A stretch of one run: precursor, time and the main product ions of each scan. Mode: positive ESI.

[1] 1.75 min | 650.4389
m/z (Th)	Abund [%]
89.057	5
177.112	6
309.278	26
331.182	5
375.194	6
395.271	5
484.143	5
563.398	6
565.232	7
606.178	3
633.399	12
633.413	21
641.933	41
650.437	100

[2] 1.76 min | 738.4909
m/z (Th)	Abund [%]
121.100	1
133.086	4
177.115	2
265.249	3
309.279	21
415.249	4
463.252	9
499.295	3
635.398	4
703.471	5
721.479	7
729.981	33
738.488	100

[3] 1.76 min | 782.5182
m/z (Th)	Abund [%]
133.089	6
137.058	2
309.279	25
375.203	3
738.351	4
765.483	11
774.003	42
782.517	100

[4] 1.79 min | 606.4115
m/z (Th)	Abund [%]
133.083	13
177.113	4
287.148	5
309.280	51
325.213	73
326.217	64
375.212	3
433.155	6
546.117	4
546.230	21
589.384	20
597.897	60
598.398	6
606.418	100

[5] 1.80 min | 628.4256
m/z (Th)	Abund [%]
89.064	1
133.083	3
309.276	19
325.207	17
326.213	18
593.369	4
611.356	3
611.384	5
619.871	1
619.914	23
628.433	100

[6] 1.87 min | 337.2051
m/z (Th)	Abund [%]
89.061	15
194.080	19
208.141	20
216.949	10
254.151	17
279.088	29
295.172	12
319.171	19
319.193	100
320.271	6
320.286	19
320.315	31

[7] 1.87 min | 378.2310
m/z (Th)	Abund [%]
110.973	7
256.965	21
257.965	13
279.083	6
279.094	9
279.104	4
295.176	9
318.205	13
319.190	100
319.206	16
320.193	9
337.160	6
378.231	17

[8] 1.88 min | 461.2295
m/z (Th)	Abund [%]
119.092	5
337.181	17
401.190	100

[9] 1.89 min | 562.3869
m/z (Th)	Abund [%]
119.087	38
133.062	8
133.094	5
157.099	4
263.128	21
287.148	4
309.279	48
517.257	100
532.341	8
545.281	9
545.357	43
553.875	57
562.386	49

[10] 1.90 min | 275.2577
m/z (Th)	Abund [%]
69.073	14
88.114	31
113.951	18
113.959	18
154.978	100
155.004	21
174.009	22
174.130	7
209.087	32
215.038	8
240.170	34
256.971	27
258.069	31
258.133	36

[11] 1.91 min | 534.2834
m/z (Th)	Abund [%]
119.088	41
119.101	6
223.147	6
329.291	11
383.182	6
439.133	16
474.274	6
475.267	99
475.302	4
517.232	13
517.249	100
517.284	9

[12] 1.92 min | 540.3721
m/z (Th)	Abund [%]
89.066	8
133.081	8
149.132	7
177.107	10
309.280	37
434.196	15
463.258	4
523.349	57
531.858	94
540.375	100

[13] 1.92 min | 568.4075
m/z (Th)	Abund [%]
184.073	11
492.342	6
510.355	100
568.404	13

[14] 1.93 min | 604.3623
m/z (Th)	Abund [%]
74.101	100
102.128	41
531.265	75

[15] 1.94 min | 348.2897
m/z (Th)	Abund [%]
84.090	9
98.983	44
113.062	25
174.998	12
176.989	14
197.137	10
201.129	40
253.003	15
303.227	6
303.242	12
307.213	8
331.008	100

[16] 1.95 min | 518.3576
m/z (Th)	Abund [%]
87.046	4
133.088	10
199.101	12
265.253	16
309.276	46
501.298	19
501.331	43
509.851	34
518.361	100

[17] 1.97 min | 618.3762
m/z (Th)	Abund [%]
88.113	15
533.318	4
533.344	5
574.184	5
618.378	100

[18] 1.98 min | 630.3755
m/z (Th)	Abund [%]
100.111	1
119.083	7
263.119	2
397.215	9
411.160	3
527.191	15
527.208	2
531.251	2
531.281	23
532.343	5
567.298	2
595.118	1
612.177	5
630.374	100

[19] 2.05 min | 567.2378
m/z (Th)	Abund [%]
59.064	17
59.071	3
59.088	2
567.242	100

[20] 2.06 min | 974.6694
m/z (Th)	Abund [%]
309.275	11
675.466	3
957.637	70
974.666	100

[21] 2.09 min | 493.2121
m/z (Th)	Abund [%]
223.054	15
271.205	11
279.114	31
321.029	23
335.179	22
377.092	29
433.156	100
493.209	9

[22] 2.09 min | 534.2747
m/z (Th)	Abund [%]
244.996	7
321.029	7
377.090	19
433.154	100
534.273	63

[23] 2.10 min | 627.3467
m/z (Th)	Abund [%]
97.077	49
139.117	6
554.207	11
627.341	100

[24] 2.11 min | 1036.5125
m/z (Th)	Abund [%]
119.086	7
397.195	12
411.183	8
531.275	100
548.305	61
1036.514	56

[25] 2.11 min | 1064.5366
m/z (Th)	Abund [%]
531.278	29
576.332	100

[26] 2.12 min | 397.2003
m/z (Th)	Abund [%]
83.048	4
111.045	4
119.085	50
133.063	7
256.959	7
296.190	11
380.324	4
397.205	100

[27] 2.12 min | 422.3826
m/z (Th)	Abund [%]
149.021	13
195.125	13
279.128	4
295.203	6
321.222	6
327.034	8
339.214	2
362.222	4
377.329	14
422.387	100

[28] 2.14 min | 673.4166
m/z (Th)	Abund [%]
133.086	5
143.120	5
143.155	100
295.197	16
296.201	5
355.215	5
415.255	7
459.287	21
460.281	28
552.441	13
553.251	18
553.438	51
613.469	5
613.503	7

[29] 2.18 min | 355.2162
m/z (Th)	Abund [%]
295.194	100
355.217	11

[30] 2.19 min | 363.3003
m/z (Th)	Abund [%]
59.064	55
139.041	4
178.095	4
251.045	22
280.152	5
280.173	4
280.192	6
280.210	6
282.147	5
296.260	4
303.193	5
303.214	12
303.237	6
363.295	100

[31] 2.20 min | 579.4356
m/z (Th)	Abund [%]
119.086	6
120.092	3
237.162	4
301.085	3
301.212	58
309.138	3
400.214	3
414.197	4
415.166	3
519.226	3
519.263	4
533.279	3
534.284	24
579.431	100

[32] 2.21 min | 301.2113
m/z (Th)	Abund [%]
59.065	1
121.098	1
180.981	14
241.031	1
284.273	2
301.212	100

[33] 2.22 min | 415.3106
m/z (Th)	Abund [%]
119.085	9
295.197	100
355.216	17
355.235	9

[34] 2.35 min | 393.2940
m/z (Th)	Abund [%]
59.062	1
84.082	1
209.076	4
224.101	3
327.223	12
334.176	6
393.300	100

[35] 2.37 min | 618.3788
m/z (Th)	Abund [%]
88.115	12
336.187	100
600.164	5
601.260	8

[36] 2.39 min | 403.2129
m/z (Th)	Abund [%]
313.003	1
321.217	29
343.209	17
403.215	100

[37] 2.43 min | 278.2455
m/z (Th)	Abund [%]
68.054	4
88.111	5
98.978	49
149.109	6
158.013	100
218.072	27
219.109	7
261.242	8
278.242	40

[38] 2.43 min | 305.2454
m/z (Th)	Abund [%]
113.065	1
115.056	6
135.111	2
185.047	4
222.195	12
228.088	8
288.166	18
288.208	4
305.244	100

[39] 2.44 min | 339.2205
m/z (Th)	Abund [%]
158.995	15
219.010	4
276.209	9
321.208	100

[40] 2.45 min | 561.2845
m/z (Th)	Abund [%]
59.065	100
479.216	57
501.303	58

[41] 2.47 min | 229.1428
m/z (Th)	Abund [%]
127.952	100

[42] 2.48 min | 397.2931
m/z (Th)	Abund [%]
119.083	38
133.063	4
157.101	3
207.096	5
263.131	19
315.227	9
337.097	9
337.190	2
379.281	9
397.292	100

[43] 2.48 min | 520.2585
m/z (Th)	Abund [%]
147.021	5
321.037	81
377.098	100
503.229	55

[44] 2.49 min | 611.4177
m/z (Th)	Abund [%]
147.065	1
356.068	11
611.416	100

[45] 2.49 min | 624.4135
m/z (Th)	Abund [%]
59.065	12
564.266	9
566.174	14
589.420	19
624.407	100

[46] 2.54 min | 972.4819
m/z (Th)	Abund [%]
581.244	19
637.306	100
654.334	29
972.482	25

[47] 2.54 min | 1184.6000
m/z (Th)	Abund [%]
397.201	5
531.275	100
548.304	13
637.306	6
1184.601	48

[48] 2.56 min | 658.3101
m/z (Th)	Abund [%]
529.198	9
581.252	6
582.241	10
583.255	7
584.249	13
584.274	4
585.253	37
637.299	12
638.304	27
639.287	7
639.314	25
640.310	18
641.319	100
655.369	5

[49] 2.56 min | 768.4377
m/z (Th)	Abund [%]
132.138	100
581.253	7
637.283	5
637.312	5
660.292	13
768.435	97

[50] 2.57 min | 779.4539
m/z (Th)	Abund [%]
143.118	4
143.154	100
659.273	7
659.300	12
719.235	5
719.305	11
737.283	5
738.233	4
738.262	7
779.453	18

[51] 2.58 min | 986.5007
m/z (Th)	Abund [%]
581.244	17
637.304	94
654.333	21
659.287	12
660.296	5
682.364	100
924.167	4
986.493	57

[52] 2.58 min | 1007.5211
m/z (Th)	Abund [%]
369.285	8
370.310	11
581.242	24
637.300	98
638.296	14
654.328	35
659.281	22
659.302	8
682.364	25
695.365	17
724.408	100
885.287	8
947.491	17
1007.516	55

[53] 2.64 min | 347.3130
m/z (Th)	Abund [%]
81.073	17
98.981	19
105.073	25
121.100	34
135.083	14
163.151	12
174.986	25
175.999	25
181.045	25
195.069	35
222.162	28
269.030	41
311.271	44
330.001	100

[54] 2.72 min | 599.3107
m/z (Th)	Abund [%]
69.047	17
119.086	22
133.066	5
263.128	9
307.118	8
397.199	13
411.184	5
493.176	9
531.274	100
539.277	4
555.163	4
581.391	9
599.315	82

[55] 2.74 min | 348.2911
m/z (Th)	Abund [%]
91.052	12
98.985	100
113.060	61
117.072	9
174.992	27
176.989	46
177.166	6
231.214	19
252.994	43
330.993	81
331.009	87
331.260	23
331.277	23
348.287	30

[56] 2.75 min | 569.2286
m/z (Th)	Abund [%]
569.155	14
569.192	7
569.221	100
569.242	55
569.281	4

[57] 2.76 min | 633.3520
m/z (Th)	Abund [%]
59.065	4
102.128	10
103.083	10
103.090	6
103.130	2
531.259	3
633.344	100

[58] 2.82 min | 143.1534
m/z (Th)	Abund [%]
59.063	11
60.049	1
84.083	5
97.103	1
101.109	11
102.092	1
143.154	100

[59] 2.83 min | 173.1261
m/z (Th)	Abund [%]
69.963	4
71.939	14
113.951	82
131.080	18
154.978	100

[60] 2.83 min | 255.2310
m/z (Th)	Abund [%]
67.055	9
95.051	5
126.060	6
129.027	9
149.137	15
153.065	14
154.085	28
171.081	29
194.917	8
209.121	8
213.126	8
213.163	12
219.209	16
255.233	100

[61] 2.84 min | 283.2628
m/z (Th)	Abund [%]
102.966	40
102.974	43
114.961	100
154.102	20
157.102	20
162.994	27
163.025	44
171.024	21
200.093	22
223.113	31
227.084	24
241.119	25
265.234	26
266.167	69

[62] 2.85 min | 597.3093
m/z (Th)	Abund [%]
59.061	11
455.135	67
476.990	6
535.218	3
553.208	7
597.307	100

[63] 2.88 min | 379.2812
m/z (Th)	Abund [%]
154.934	5
214.956	22
256.999	10
258.964	4
278.155	5
278.187	4
296.192	10
298.005	5
317.028	4
318.998	6
319.045	6
319.158	10
319.195	4
379.281	100

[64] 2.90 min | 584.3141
m/z (Th)	Abund [%]
303.903	5
356.074	8
371.089	8
371.230	6
373.093	10
373.115	6
480.036	5
480.114	6
483.192	23
522.014	8
522.098	8
524.082	13
539.251	48
584.315	100

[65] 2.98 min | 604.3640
m/z (Th)	Abund [%]
74.099	19
119.082	1
263.126	8
531.275	4
587.315	13
604.367	100

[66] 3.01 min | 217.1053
m/z (Th)	Abund [%]
54.988	3
59.064	11
97.992	3
98.975	23
155.075	6
158.015	12
175.978	5
175.985	5
175.991	5
182.075	2
199.037	3
200.096	3
200.133	7
217.105	100

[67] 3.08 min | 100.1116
m/z (Th)	Abund [%]
55.058	75
58.070	4
83.089	75
100.114	100

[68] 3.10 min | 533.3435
m/z (Th)	Abund [%]
119.088	13
120.087	4
275.133	7
319.115	9
473.232	9
533.341	100

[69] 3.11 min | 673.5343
m/z (Th)	Abund [%]
329.243	100
367.281	15
389.260	6
673.533	63

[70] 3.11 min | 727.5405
m/z (Th)	Abund [%]
309.210	16
323.223	13
383.248	11
443.268	18
607.499	16
667.518	100
727.534	11

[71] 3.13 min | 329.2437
m/z (Th)	Abund [%]
59.063	1
98.984	14
174.993	6
176.991	3
251.003	2
252.997	5
276.198	1
312.176	1
312.201	3
312.291	4
329.243	100

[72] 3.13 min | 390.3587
m/z (Th)	Abund [%]
100.114	6
117.051	23
313.278	49
330.251	100
349.059	12
355.171	12
355.284	20
373.306	19

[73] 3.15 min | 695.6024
m/z (Th)	Abund [%]
59.063	12
116.108	6
350.301	8
351.307	62
579.519	5
580.540	100
651.262	8
695.604	28

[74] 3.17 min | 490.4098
m/z (Th)	Abund [%]
59.063	4
100.112	9
313.260	6
313.277	10
414.350	100
432.360	70
455.346	12
490.405	77

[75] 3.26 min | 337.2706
m/z (Th)	Abund [%]
59.062	1
84.082	3
161.052	3
161.065	2
194.163	4
279.081	2
279.095	4
295.199	2
337.275	100

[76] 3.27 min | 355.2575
m/z (Th)	Abund [%]
102.092	5
151.125	4
355.260	100

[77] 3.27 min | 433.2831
m/z (Th)	Abund [%]
188.101	3
188.114	10
203.119	6
216.135	9
231.148	10
317.165	4
375.211	7
377.221	15
416.251	3
433.285	100

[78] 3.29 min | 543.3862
m/z (Th)	Abund [%]
309.281	82
349.237	23
481.213	14
543.383	100

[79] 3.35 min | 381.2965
m/z (Th)	Abund [%]
83.087	2
172.941	10
239.179	3
381.298	100

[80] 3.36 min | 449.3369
m/z (Th)	Abund [%]
59.063	54
449.340	100

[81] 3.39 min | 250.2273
m/z (Th)	Abund [%]
59.063	4
123.078	11
124.088	41
166.134	66
208.175	35
208.188	20
232.177	4
250.224	100

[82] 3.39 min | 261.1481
m/z (Th)	Abund [%]
98.975	100
99.977	12
140.002	19
141.003	19
159.043	24
201.055	9
202.088	14

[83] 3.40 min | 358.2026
m/z (Th)	Abund [%]
152.063	6
228.093	5
249.261	7
341.092	100
358.207	12

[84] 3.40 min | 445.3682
m/z (Th)	Abund [%]
59.059	5
137.054	5
149.096	5
165.091	34
177.096	8
191.101	10
205.120	8
427.359	100
428.361	14
445.374	89

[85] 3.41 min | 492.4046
m/z (Th)	Abund [%]
88.111	4
102.130	59
251.049	19
307.109	34
363.172	66
369.006	5
383.006	11
411.072	10
419.223	7
419.243	38
475.182	5
475.296	100

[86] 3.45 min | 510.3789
m/z (Th)	Abund [%]
59.064	27
104.107	11
153.053	76
175.115	20
183.067	12
184.074	41
209.119	95
433.334	100
447.346	42
459.338	22
459.362	14
475.337	63
492.353	30
493.407	39

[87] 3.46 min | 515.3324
m/z (Th)	Abund [%]
59.066	4
231.101	2
410.965	5
413.262	7
417.252	25
432.254	7
453.330	38
455.311	5
457.337	5
471.130	16
471.347	60
515.338	100

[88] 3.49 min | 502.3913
m/z (Th)	Abund [%]
88.115	27
119.088	33
133.064	42
143.085	17
157.097	12
185.135	91
335.211	61
421.327	29
435.346	40
442.232	40
467.262	41
467.365	21
484.329	21
502.393	100

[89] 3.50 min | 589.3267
m/z (Th)	Abund [%]
59.062	14
119.083	1
218.085	1
219.079	1
527.016	1
563.017	2
589.328	100

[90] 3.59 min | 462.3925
m/z (Th)	Abund [%]
341.016	41
384.356	9
401.353	8
402.333	12
402.352	13
403.350	17
426.338	12
427.317	11
429.080	15
444.358	100
445.114	54
445.222	8
445.365	18
462.395	24

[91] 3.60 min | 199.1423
m/z (Th)	Abund [%]
57.938	12
79.056	7
98.977	68
113.984	10
126.964	5
129.102	5
157.095	5
157.974	100
158.011	16
180.974	8
180.993	6
199.145	97

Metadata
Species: Homo sapiens
This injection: time: 7 days; method: positive ion mode; material: white adipose tissue; dose: 1 uM
Data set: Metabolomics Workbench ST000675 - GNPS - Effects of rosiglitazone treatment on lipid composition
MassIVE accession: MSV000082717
